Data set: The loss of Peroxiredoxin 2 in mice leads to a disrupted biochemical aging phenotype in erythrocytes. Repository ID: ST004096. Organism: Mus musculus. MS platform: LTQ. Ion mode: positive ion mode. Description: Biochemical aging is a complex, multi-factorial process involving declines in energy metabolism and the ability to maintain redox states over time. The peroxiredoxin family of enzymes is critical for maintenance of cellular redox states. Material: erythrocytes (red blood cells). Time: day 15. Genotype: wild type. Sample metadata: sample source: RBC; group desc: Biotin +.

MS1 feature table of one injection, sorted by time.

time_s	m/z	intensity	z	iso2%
317	103.2	3.3e4	-	-
317	724.5	3.1e4	-	-
317	519.3	3.0e4	-	-
317	881.2	3.0e4	-	-
317	531.6	2.9e4	-	-
317	641.5	2.7e4	-	-
317	221.2	1.4e4	-	-
317	740.8	1.3e4	-	-
317	855.5	5.7e4	-	-
317	851.5	3.8e4	-	-
317	663.9	2.9e4	-	-
317	759.0	2.6e4	-	-
317	340.4	2.4e4	-	-
317	778.0	2.1e4	-	-
317	266.2	2.1e4	-	-
317	572.3	1.7e4	-	-
317	603.1	1.2e4	-	-
317	337.3	6.7e4	-	-
317	227.2	6.4e4	-	-
317	825.4	5.0e4	-	-
317	838.8	4.8e4	1	-
317	201.0	4.4e4	-	-
317	289.2	3.8e4	-	-
317	717.2	3.6e4	-	-
317	393.2	2.7e4	-	-
317	878.7	2.6e4	1	-
317	582.4	2.4e4	-	-
317	690.8	2.1e4	-	-
317	881.6	2.0e4	-	-
317	218.1	2.0e4	-	-
317	194.2	1.8e4	-	-
317	607.5	1.5e4	-	-
317	529.3	1.4e4	-	-
317	612.9	1.4e4	-	-
317	460.2	1.2e4	-	-
318	450.1	7.3e4	-	-
318	712.6	6.5e4	-	-
318	477.3	6.1e4	-	-
318	296.1	4.2e4	-	-
318	799.0	3.0e4	-	-
318	694.9	2.9e4	-	-
318	580.3	2.5e4	-	-
318	745.9	2.5e4	-	-
318	874.6	2.4e4	-	-
318	827.7	2.0e4	-	-
318	577.5	1.9e4	-	-
318	700.5	1.9e4	-	-
318	829.3	7.3e4	-	-
318	723.4	4.4e4	-	-
318	464.3	3.0e4	-	-
318	573.5	2.9e4	-	-
318	228.2	2.2e4	-	-
318	179.2	2.1e4	-	-
318	782.1	1.9e4	-	-
318	734.7	1.9e4	-	-
318	616.0	1.7e4	-	-
318	733.3	1.7e4	-	-
318	877.5	1.6e4	-	-
318	741.3	1.5e4	-	-
318	592.5	1.5e4	-	-
318	127.2	1.3e4	-	-
318	722.8	6.1e4	1	-
318	312.3	5.3e4	-	-
318	458.2	5.2e4	-	-
318	244.1	4.6e4	-	-
318	315.2	4.5e4	-	-
318	234.1	4.3e4	-	-
318	415.4	4.0e4	-	-
318	294.2	3.9e4	-	-
318	698.1	3.4e4	-	-
318	172.2	3.0e4	-	-
318	703.7	2.9e4	-	-
318	876.1	2.8e4	-	-
318	802.4	2.7e4	-	-
318	282.3	2.4e4	-	-
318	816.4	1.8e4	-	-
318	624.2	1.7e4	-	-
318	873.8	1.2e4	-	-
319	171.2	5.1e4	-	-
319	457.3	3.8e4	-	-
319	455.1	3.6e4	-	-
319	223.2	3.5e4	-	-
319	703.2	3.2e4	1	-
319	688.2	2.5e4	-	-
319	796.7	2.5e4	-	-
319	824.7	2.5e4	-	-
319	650.5	1.9e4	-	-
319	744.6	1.2e4	-	-
319	727.5	4.0e4	-	-
319	256.2	3.6e4	-	-
319	630.5	3.1e4	-	-
319	640.4	3.1e4	-	-
319	393.4	3.0e4	-	-
319	882.7	2.8e4	-	-
319	696.4	2.6e4	-	-
319	730.3	2.3e4	-	-
319	739.4	2.3e4	-	-
319	826.5	1.9e4	-	-
319	776.7	1.9e4	-	-
319	252.2	1.8e4	-	-
